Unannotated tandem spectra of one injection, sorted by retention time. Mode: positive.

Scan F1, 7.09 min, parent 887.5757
mz,intensity
887.5756,100
645.3471,11
646.3540,3
299.2484,1
300.2526,1
647.3573,1

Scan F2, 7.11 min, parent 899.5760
mz,intensity
899.5743,100
645.3465,11
657.3450,5
897.5045,3
646.3506,3
299.2448,2
658.3596,1
367.1540,1
64.9497,1
405.1287,1
145.0282,1

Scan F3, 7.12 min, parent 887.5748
mz,intensity
887.5757,100
645.3462,12
646.3506,4
299.2482,1
300.2509,1
647.3560,1

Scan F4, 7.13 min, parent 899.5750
mz,intensity
899.5746,100
645.3466,9
657.3450,5
646.3536,2
299.2448,2
897.5218,2
647.3500,1
897.5869,1

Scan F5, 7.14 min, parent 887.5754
mz,intensity
887.5745,100
645.3455,13
646.3483,4
299.2490,1
647.3553,1
631.3267,1
300.2529,1

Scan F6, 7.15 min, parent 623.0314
mz,intensity
540.0044,100
623.0325,88
477.9868,37
558.0156,32
475.9900,23
393.9651,23
455.9835,17
413.9715,15
331.9456,13
415.9653,12
351.9500,9
541.0056,9
457.9778,8
289.9327,7

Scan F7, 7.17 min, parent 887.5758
mz,intensity
887.5748,100
645.3484,11
646.3503,3
631.3233,1
299.2466,1
647.3545,1
300.2499,1
659.3601,1

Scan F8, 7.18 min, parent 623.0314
mz,intensity
540.0038,100
623.0316,94
477.9857,40
558.0151,33
393.9651,24
455.9827,23
475.9901,21
331.9450,14
415.9661,13
413.9711,12
541.0064,11
289.9319,11
351.9522,8
457.9791,7

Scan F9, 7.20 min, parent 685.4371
mz,intensity
685.4368,100
311.2873,1

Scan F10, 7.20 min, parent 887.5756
mz,intensity
887.5753,100
645.3448,7
631.3332,3
646.3471,2
659.3550,2
299.2441,1
647.3705,1
632.3354,1
633.3345,1
347.0867,1

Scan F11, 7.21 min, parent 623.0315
mz,intensity
623.0314,100
540.0040,96
477.9855,38
558.0153,32
393.9661,22
475.9897,20
455.9835,18
413.9701,14
331.9446,14
415.9661,13
351.9527,9
541.0052,8
457.9787,6
353.9463,6

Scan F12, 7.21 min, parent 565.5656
mz,intensity
310.3006,100
282.2679,89
299.2945,21
311.3028,21
281.2836,21
283.2719,19
327.3282,15
309.3175,14
284.2837,9
328.3286,5
312.3112,4
300.3003,4
223.0793,3

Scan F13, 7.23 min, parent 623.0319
mz,intensity
540.0043,100
623.0315,93
477.9853,39
558.0135,29
393.9641,23
475.9900,23
455.9856,20
413.9711,16
331.9444,14
415.9677,13
351.9513,10
541.0071,10
289.9300,7
457.9769,7

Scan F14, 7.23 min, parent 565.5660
mz,intensity
282.2677,100
310.3008,94
311.3041,29
283.2700,21
299.2955,17
309.3161,15
327.3260,14
281.2836,11
312.3137,6
284.2807,5
328.3300,4
563.3820,4
300.2992,3

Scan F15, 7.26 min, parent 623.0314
mz,intensity
540.0031,100
623.0306,95
477.9860,41
558.0137,34
393.9631,21
455.9826,20
475.9878,19
331.9430,14
413.9696,14
415.9673,12
541.0062,12
351.9503,9
457.9787,7
289.9323,7

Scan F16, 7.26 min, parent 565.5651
mz,intensity
282.2685,100
310.3009,97
311.3029,28
283.2709,22
281.2843,19
309.3149,17
327.3256,16
299.2948,14
300.3036,8
284.2828,5
312.3115,4
563.3738,3

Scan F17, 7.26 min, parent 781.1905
mz,intensity
781.1898,100
116.1193,8
122.0732,6
355.0596,5
105.0448,4
356.0619,3
357.0635,3
299.0477,2
551.3291,2
300.0495,2
778.5700,2
240.9545,2
223.0484,2
361.0203,2

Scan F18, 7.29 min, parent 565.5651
mz,intensity
282.2675,100
310.3004,98
311.3040,26
283.2700,23
327.3270,18
299.2949,18
309.3156,18
281.2841,13
284.2797,5
328.3301,4
562.4018,3
312.3095,3
300.2994,3

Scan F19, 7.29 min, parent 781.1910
mz,intensity
781.1895,100
116.1190,18
122.0734,10
105.0461,8
355.0615,6
495.2599,5
356.0652,4
777.5659,4
357.0617,4
607.4025,4
198.9567,3
779.5793,3
167.0343,3
777.5082,3

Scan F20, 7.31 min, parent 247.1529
mz,intensity
124.0638,100
148.0667,23
165.0941,10
125.0670,8
107.0352,7
149.0663,4

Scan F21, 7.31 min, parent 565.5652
mz,intensity
282.2677,100
310.3005,97
311.3049,25
283.2695,22
299.2945,20
327.3283,19
309.3149,16
281.2852,14
312.3083,6
284.2789,5
563.3741,4
328.3309,3
565.5677,3

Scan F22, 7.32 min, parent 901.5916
mz,intensity
901.5897,100
645.3452,8
659.3634,4
646.3503,2
660.3721,2
300.2450,1
647.3519,1
299.2518,1
899.5077,1
899.5864,1
631.3315,1
587.5375,1
405.1320,1

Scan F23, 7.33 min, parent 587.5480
mz,intensity
587.5478,100
519.2614,1
585.4830,1

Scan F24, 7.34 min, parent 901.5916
mz,intensity
901.5917,100
645.3467,8
659.3625,3
646.3521,3
299.2451,1
660.3662,1
647.3462,1
313.2611,1
314.2645,1

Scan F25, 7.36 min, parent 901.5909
mz,intensity
901.5911,100
645.3462,7
659.3629,4
646.3501,3
660.3676,1
299.2472,1
145.0313,1
538.4898,1

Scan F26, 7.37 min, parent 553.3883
mz,intensity
550.6269,100
551.6310,49
299.2470,31
313.1692,26
313.2644,24
553.3926,10
537.4885,8
300.2490,6
109.0760,5
314.1768,4
314.2663,4
229.1407,4
551.3473,4

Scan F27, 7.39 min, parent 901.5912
mz,intensity
901.5909,100
645.3466,7
659.3636,3
646.3517,3
660.3632,1
299.2465,1
300.2502,1
313.2638,1

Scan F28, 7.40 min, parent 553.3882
mz,intensity
550.6275,100
551.6279,42
313.2628,37
299.2474,37
313.1708,35
553.3882,10
537.4869,9
314.1757,7
314.2670,6
300.2510,5
298.3356,5
109.0748,5
551.3593,5
95.0597,5

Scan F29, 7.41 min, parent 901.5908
mz,intensity
901.5910,100
645.3470,8
659.3629,4
646.3514,3
299.2461,1
660.3672,1
313.2641,1
647.3513,1

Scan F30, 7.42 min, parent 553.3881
mz,intensity
550.6261,100
551.6287,50
313.1702,32
299.2484,29
313.2632,29
553.3861,10
298.3358,8
537.4836,7
314.1762,6
300.2481,5
229.1414,5
551.3535,5
314.2696,4
109.0781,4

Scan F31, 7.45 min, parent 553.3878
mz,intensity
550.6273,100
551.6298,49
299.2466,19
313.2639,14
313.1701,9
298.3360,7
551.3546,5
553.3846,4
300.2505,3

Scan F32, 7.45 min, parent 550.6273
mz,intensity
550.6265,100
313.1661,7
299.2479,5
313.2626,4
298.3375,4
229.1394,4
326.2014,3
209.0632,2
211.1260,2
244.1204,2
123.0913,2
547.3033,2
547.4329,2
547.3443,2

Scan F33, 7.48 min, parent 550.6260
mz,intensity
550.6270,100
298.3404,4
209.0623,3
229.1397,3
547.3555,3
123.0183,2
183.1297,2
337.1485,2
90.9502,2
285.1147,2
299.2458,2
162.9772,2
109.0759,2
283.2496,2

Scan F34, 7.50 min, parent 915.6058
mz,intensity
915.6064,100
645.3458,8
673.3785,3
674.3810,2
646.3463,1
913.5184,1
347.0886,1

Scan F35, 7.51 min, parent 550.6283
mz,intensity
550.6267,100
298.3378,6
547.3937,3
229.1410,3
211.1332,3
179.0497,2
181.0652,2
293.1243,2
109.0770,2
244.1141,2
90.9497,2
97.0773,2
123.0190,2
313.2655,2

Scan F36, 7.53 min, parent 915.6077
mz,intensity
915.6073,100
645.3498,7
673.3798,3
646.3504,2
674.3798,2
299.2505,1
647.3382,1
328.2858,1
85.0015,1
365.0995,1
675.3810,1

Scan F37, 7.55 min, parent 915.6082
mz,intensity
915.6063,100
645.3486,9
673.3707,3
646.3459,3
299.2515,1
913.5169,1
674.3925,1
647.3607,1
226.9365,1
405.1299,1
237.0947,1
214.9503,1
552.5076,1
196.9771,1

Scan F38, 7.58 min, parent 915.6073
mz,intensity
915.6064,100
645.3514,8
673.3826,3
646.3607,2
674.3783,2
299.2521,1
158.9424,1
913.5019,1
647.3593,1
913.4163,1
675.3898,1

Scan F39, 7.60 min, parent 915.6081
mz,intensity
915.6085,100
645.3448,7
673.3799,4
646.3396,3
674.3824,2
647.3567,2
913.5008,1
327.2821,1
299.2481,1
857.2096,1
855.2065,1

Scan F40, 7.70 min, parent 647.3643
mz,intensity
647.3638,100
347.1729,5
645.5402,5
200.9362,3
90.9498,3
585.5156,3
123.0206,3
158.9430,3
645.4846,3
645.3326,3
441.2839,3
132.9643,3
291.1023,2

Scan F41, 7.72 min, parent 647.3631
mz,intensity
647.3642,100
172.9609,4
441.2887,3
158.9463,3
134.9811,2
645.4684,2
645.5332,2
442.2904,2
240.9517,2
183.0440,1
200.9326,1
214.9499,1
226.9335,1

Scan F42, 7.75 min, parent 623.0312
mz,intensity
540.0049,100
623.0312,83
477.9842,43
558.0150,32
393.9638,26
475.9884,22
455.9844,20
413.9703,18
415.9671,16
331.9443,15
351.9481,11
289.9330,9
292.9094,8
457.9759,8

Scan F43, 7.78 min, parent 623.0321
mz,intensity
540.0056,100
623.0308,70
477.9861,24
558.0154,24
475.9924,22
455.9842,20
393.9638,19
413.9719,19
331.9438,15
415.9661,14
351.9515,13
541.0089,9
125.9693,8
289.9285,8

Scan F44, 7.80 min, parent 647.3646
mz,intensity
647.3644,100
608.4245,6
347.1663,3
645.4923,3
158.9442,3
609.4156,2
226.9353,2
291.1053,2
645.4391,2
645.5573,2
348.1764,2
147.0948,2
191.0118,2
240.9499,2

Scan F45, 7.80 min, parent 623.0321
mz,intensity
540.0034,100
623.0302,84
477.9846,37
558.0161,36
475.9870,26
393.9644,20
331.9439,16
415.9657,14
351.9506,14
413.9721,13
455.9846,12
621.4219,10
395.9620,9
457.9766,8

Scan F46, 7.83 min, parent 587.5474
mz,intensity
587.5469,100
519.2559,16
585.4743,4
437.1908,3
520.2665,3
226.9396,3
585.5251,3
521.2642,3
584.3135,3
530.3796,2
132.9664,2
158.9450,2
329.1490,2
107.9393,2

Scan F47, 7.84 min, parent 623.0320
mz,intensity
540.0043,100
623.0321,79
477.9850,33
558.0146,23
475.9865,23
455.9804,20
541.0023,16
393.9631,16
415.9671,13
331.9475,9
413.9685,8
351.9565,8
621.4107,6
333.9483,5

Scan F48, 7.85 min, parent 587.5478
mz,intensity
587.5461,100
519.2568,18
474.3062,4
520.2610,4
90.9528,3
585.4439,3
585.4866,3
585.2589,3
521.2682,2
226.9373,2
200.9340,2
584.3092,2
244.9910,2
418.2421,2

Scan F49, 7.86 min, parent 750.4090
mz,intensity
709.3829,100
711.3810,57
710.3861,54
712.3813,21
713.3865,5
88.0852,5
685.4334,4

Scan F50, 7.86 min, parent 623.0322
mz,intensity
540.0024,100
623.0303,77
558.0149,38
477.9856,38
475.9914,25
393.9673,25
415.9688,12
413.9731,11
455.9803,11
541.0121,11
351.9499,9
620.4006,8
331.9456,8
269.9232,8

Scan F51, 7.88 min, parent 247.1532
mz,intensity
124.0643,100
148.0672,26
107.0355,11
165.0950,9
125.0668,7

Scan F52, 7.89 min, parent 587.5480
mz,intensity
587.5481,100
519.2572,24
520.2597,8
585.4506,8
474.3073,7
90.9496,4
181.0695,4
585.5283,3
255.2168,3
226.9371,3
521.2651,3
418.2473,3
585.3790,3
132.9634,3

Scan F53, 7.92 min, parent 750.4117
mz,intensity
709.3818,100
711.3836,50
710.3860,46
712.3837,22
713.3860,4
226.9370,4
88.0859,3

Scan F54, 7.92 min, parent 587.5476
mz,intensity
587.5475,100
519.2569,21
585.4470,15
520.2614,11
474.3126,8
585.5259,5
530.3786,3
584.4971,3
226.9396,3
362.1829,3
437.1841,3
498.2719,2
252.8595,2
237.0970,2

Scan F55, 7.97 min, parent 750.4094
mz,intensity
709.3828,100
711.3826,49
710.3834,46
712.3854,25
88.0853,7
713.3837,4
226.9379,4
693.3563,3

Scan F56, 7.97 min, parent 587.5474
mz,intensity
587.5474,100
519.2576,19
585.4478,18
520.2650,10
585.5284,7
214.9519,3
90.9510,3
255.2200,3
172.9630,3
584.5546,2
132.9661,2
385.1768,2
158.9420,2
497.2700,2

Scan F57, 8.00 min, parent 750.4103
mz,intensity
709.3817,100
711.3832,54
710.3853,48
712.3807,21
713.3881,5
88.0851,4
226.9363,4
311.2869,4
693.3464,3

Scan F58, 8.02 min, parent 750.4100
mz,intensity
709.3818,100
711.3811,60
710.3873,40
712.3856,19
88.0856,6
713.3856,4
685.4373,4
693.3501,4

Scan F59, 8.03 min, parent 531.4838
mz,intensity
531.4840,100
90.9508,14
158.9450,11
529.4188,7
529.2793,5
175.0133,4
529.3531,4
184.8769,4

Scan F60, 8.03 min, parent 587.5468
mz,intensity
587.5474,100
519.2584,32
585.4496,14
520.2582,5
585.5219,4
226.9372,3
497.2758,3
216.9090,3
184.8718,2
158.9423,2
437.1913,2
104.9668,2
209.0628,2
184.9618,2

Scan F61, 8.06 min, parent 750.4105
mz,intensity
709.3812,100
711.3829,52
710.3856,44
712.3836,21
283.2528,6
88.0848,6
311.2825,4
713.3774,4

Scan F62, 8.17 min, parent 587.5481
mz,intensity
587.5483,100
585.4464,33
519.2585,24
520.2615,8
585.5184,6
529.3892,5
158.9461,3
267.1081,3
319.1784,2
325.1518,2
174.9364,2
209.0614,2
284.2840,2
333.1569,2

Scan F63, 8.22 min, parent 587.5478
mz,intensity
587.5498,100
585.4500,36
519.2597,35
520.2650,10
585.5271,6
90.9495,5
158.9431,4
585.3555,3
200.9357,3
132.9641,3
585.3207,3
529.3787,3
156.9685,3
172.9604,3

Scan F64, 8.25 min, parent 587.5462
mz,intensity
587.5468,100
519.2560,21
520.2638,9
585.4527,6
585.5250,4
162.9783,3
497.2777,2
172.9612,2
585.3950,2
297.1227,2
137.0392,2
223.0727,2
255.2164,2

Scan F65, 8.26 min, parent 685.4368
mz,intensity
685.4365,100

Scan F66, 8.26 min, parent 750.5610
mz,intensity
88.0855,100
685.4341,74
686.4374,28
709.3777,17
89.0887,14
226.9368,12
240.9556,8
158.9440,6
687.4395,6
711.3879,5
191.0153,4
216.9117,4
172.9625,4
710.3854,4

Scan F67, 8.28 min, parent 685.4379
mz,intensity
685.4373,100

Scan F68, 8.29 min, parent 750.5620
mz,intensity
88.0856,100
685.4391,72
686.4429,23
89.0892,8
226.9352,7
687.4497,5

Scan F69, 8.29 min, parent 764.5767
mz,intensity
102.1029,100
101.0458,23
103.1066,11
685.4349,4
226.9354,3

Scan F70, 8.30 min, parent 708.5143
mz,intensity
495.2632,100
551.3279,94
607.3905,88
663.4557,52
608.3936,36
552.3295,34
496.2664,33
664.4580,24
439.1988,19
609.3985,8
497.2686,7
553.3390,6
665.4559,6
240.9529,5

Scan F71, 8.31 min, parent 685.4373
mz,intensity
685.4371,100

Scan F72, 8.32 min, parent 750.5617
mz,intensity
685.4351,100
88.0858,88
686.4421,27
687.4399,6
89.0886,5
226.9369,4

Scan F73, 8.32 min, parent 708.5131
mz,intensity
495.2629,100
551.3264,84
607.3936,70
663.4540,46
608.3937,40
552.3308,37
496.2664,36
664.4583,28
439.1998,18
609.3972,9
553.3355,7
665.4606,7
226.9370,5
440.2040,5

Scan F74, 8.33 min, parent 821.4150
mz,intensity
685.4370,100
686.4403,44
687.4465,11

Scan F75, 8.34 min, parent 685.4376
mz,intensity
685.4373,100

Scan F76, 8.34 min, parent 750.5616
mz,intensity
685.4370,100
88.0854,87
686.4415,25
687.4418,9
89.0862,6
226.9348,3

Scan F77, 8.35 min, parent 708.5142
mz,intensity
495.2627,100
551.3278,94
607.3914,84
663.4536,52
552.3336,33
608.3926,32
496.2650,31
664.4588,27
439.1979,20
609.3937,8
158.9452,8
553.3372,6
705.3843,6
440.2019,6

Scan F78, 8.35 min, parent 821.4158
mz,intensity
685.4374,100
686.4395,41
687.4410,12
226.9365,3

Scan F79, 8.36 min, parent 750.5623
mz,intensity
88.0855,100
685.4374,83
686.4406,27
89.0885,5
687.4436,5

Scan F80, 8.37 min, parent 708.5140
mz,intensity
551.3275,100
495.2639,88
607.3931,86
663.4547,48
608.3963,43
552.3311,40
496.2675,34
664.4587,31
439.2012,25
553.3361,6
440.2045,6
497.2718,6
609.4001,4
383.1338,3

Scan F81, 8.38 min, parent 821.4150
mz,intensity
685.4379,100
686.4419,46
687.4464,11

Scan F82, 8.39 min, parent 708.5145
mz,intensity
551.3273,100
495.2637,99
607.3929,80
663.4552,54
608.3948,43
496.2660,35
664.4554,31
552.3303,30
439.1989,28
440.2029,8
553.3335,7
609.4024,7
383.1341,5
665.4595,5

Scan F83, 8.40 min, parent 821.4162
mz,intensity
685.4383,100
686.4419,46
687.4456,11

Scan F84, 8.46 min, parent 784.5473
mz,intensity
105.0454,100
122.0736,93
124.0642,90
118.0997,48
607.3902,47
551.3280,43
663.4561,37
495.2667,22
123.0751,21
552.3297,20
608.3970,20
116.1205,20
664.4572,17
106.0487,14

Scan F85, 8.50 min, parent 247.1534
mz,intensity
124.0646,100
148.0654,31
165.0944,11
125.0659,5
107.0353,5
83.0330,5

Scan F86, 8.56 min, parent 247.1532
mz,intensity
124.0642,100
148.0666,20
165.0941,14
107.0370,4
83.0346,4
149.0633,3

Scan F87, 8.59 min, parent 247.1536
mz,intensity
124.0643,100
148.0660,23
165.0941,11
125.0710,5
83.0333,5
107.0370,4
189.0957,4
149.0694,4

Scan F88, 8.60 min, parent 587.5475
mz,intensity
587.5466,100
519.2589,33
520.2607,14
585.5283,10
158.9449,7
172.9622,3
585.4814,3
226.9341,3
497.2789,3
259.0817,3
146.9834,3
565.9213,3
585.3810,3
181.9317,3

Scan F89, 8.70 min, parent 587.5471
mz,intensity
587.5466,100
519.2573,34
585.5324,28
520.2587,6
158.9434,6
497.2790,5
585.4577,4
529.3325,3
134.9834,3
359.2131,3
282.2677,3
584.2859,3
237.0963,3
255.1094,3

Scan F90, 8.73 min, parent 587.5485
mz,intensity
587.5477,100
519.2607,43
585.5312,35
520.2627,21
158.9449,6
200.9345,5
90.9493,5
123.0179,4
585.4348,4
585.4814,3
137.0350,3
176.9939,3
529.4171,3
237.0963,3

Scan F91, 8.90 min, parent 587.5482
mz,intensity
587.5482,100
519.2589,51
585.5339,40
226.9353,10
520.2645,9
585.3012,6
176.9953,6
104.9669,4
172.9649,4
102.1014,4
158.9458,4
343.2135,4
209.9280,3
497.2839,3

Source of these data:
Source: Bacillus sp.
Acquired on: impact HD
Setting: human skin isolate
Material: culture extract of skin isolate
Extract: SPE HLB, 100% MeOH elution
Medium: TSB
Data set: Human Skin Microbiome Isolates
Accession: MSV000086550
